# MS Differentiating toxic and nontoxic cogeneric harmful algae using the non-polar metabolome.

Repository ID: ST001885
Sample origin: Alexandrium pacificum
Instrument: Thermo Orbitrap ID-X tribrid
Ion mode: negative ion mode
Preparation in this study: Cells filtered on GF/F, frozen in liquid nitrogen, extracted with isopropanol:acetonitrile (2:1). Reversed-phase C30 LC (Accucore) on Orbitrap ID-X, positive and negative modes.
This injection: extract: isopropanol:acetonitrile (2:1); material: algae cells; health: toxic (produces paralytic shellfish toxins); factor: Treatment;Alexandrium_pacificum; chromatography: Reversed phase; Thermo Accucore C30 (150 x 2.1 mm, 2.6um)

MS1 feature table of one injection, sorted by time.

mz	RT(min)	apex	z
791.641	5.26	1.7e5	1
1252.977	5.26	1.6e5	-
773.558	5.26	1.5e5	1
622.541	5.27	2.7e5	1
706.563	5.27	2.4e5	-
855.636	5.27	2.0e5	1
1225.981	5.27	1.9e5	1
255.233	5.27	1.9e5	-
580.494	5.27	1.3e5	-
509.495	5.27	1.1e5	-
736.535	5.28	8.0e5	1
747.484	5.28	7.7e5	1
658.518	5.28	5.8e5	1
858.548	5.28	3.7e5	1
1490.056	5.28	2.1e5	1
767.594	5.28	1.4e5	-
1025.550	5.28	1.3e5	1
923.641	5.28	1.3e5	1
1544.021	5.29	7.3e5	1
685.537	5.29	1.6e5	1
1089.504	5.29	1.3e5	-
1577.078	5.30	4.3e5	1
628.552	5.30	2.6e5	1
1699.092	5.30	2.5e5	1
943.501	5.31	3.6e5	1
1132.825	5.31	1.6e5	1
1570.036	5.32	2.3e5	1
1067.507	5.32	2.0e5	1
705.512	5.33	6.9e5	1
1725.108	5.33	4.8e5	1
704.515	5.33	1.8e5	-
1382.771	5.34	1.2e5	-
884.564	5.35	6.1e5	1
801.565	5.35	3.3e5	1
722.503	5.35	2.3e5	-
664.309	5.35	2.2e5	-
831.559	5.36	1.9e5	-
1479.042	5.36	1.8e5	1
598.497	5.36	1.5e5	1
952.551	5.36	1.5e5	-
719.656	5.37	2.3e5	1
635.598	5.37	2.3e5	-
605.587	5.37	1.9e5	1
789.625	5.37	1.8e5	1
781.563	5.37	1.8e5	1
845.630	5.37	1.3e5	1
638.497	5.37	1.3e5	-
687.614	5.37	1.1e5	-
797.499	5.38	5.1e5	1
1354.005	5.38	3.9e5	1
905.652	5.38	3.4e5	1
787.552	5.38	3.3e5	1
676.513	5.38	2.1e5	1
560.481	5.38	2.1e5	1
684.487	5.38	1.9e5	-
614.517	5.38	1.7e5	-
785.566	5.38	1.6e5	1
779.652	5.38	1.2e5	-
675.476	5.38	7.9e5	-
900.657	5.38	5.7e5	-
779.725	5.38	5.3e5	-
800.626	5.38	4.9e5	1
799.482	5.38	3.5e5	1
667.515	5.38	3.2e5	1
1380.005	5.38	2.3e5	1
796.503	5.38	1.4e5	-
902.664	5.38	1.4e5	-
775.558	5.39	3.0e5	1
995.662	5.39	1.5e5	-
1121.934	5.40	3.8e5	1
677.473	5.40	2.6e5	1
901.661	5.41	3.8e5	-
676.479	5.41	3.5e5	1
780.728	5.41	2.5e5	1
1610.032	5.41	2.1e5	1
694.524	5.41	1.8e5	1
507.443	5.41	1.5e5	-
811.594	5.41	1.4e5	1
787.609	5.41	1.2e5	-
972.525	5.42	6.1e5	1
869.561	5.42	3.7e5	1
255.233	5.42	2.6e5	-
691.515	5.42	2.1e5	1
1019.662	5.42	1.6e5	1
693.531	5.42	1.5e5	1
991.506	5.42	1.4e5	1
897.662	5.42	1.3e5	-
453.395	5.42	1.2e5	-
1147.949	5.43	1.6e5	1
703.497	5.43	1.4e5	-
947.678	5.43	1.3e5	1
624.568	5.43	1.1e5	-
1352.028	5.44	5.6e5	1
1007.865	5.44	3.2e5	1
743.583	5.44	1.3e5	1
691.599	5.45	7.0e5	1
1291.884	5.45	3.9e5	1
367.358	5.45	3.8e5	1
509.459	5.45	1.7e5	-
953.551	5.45	1.6e5	-
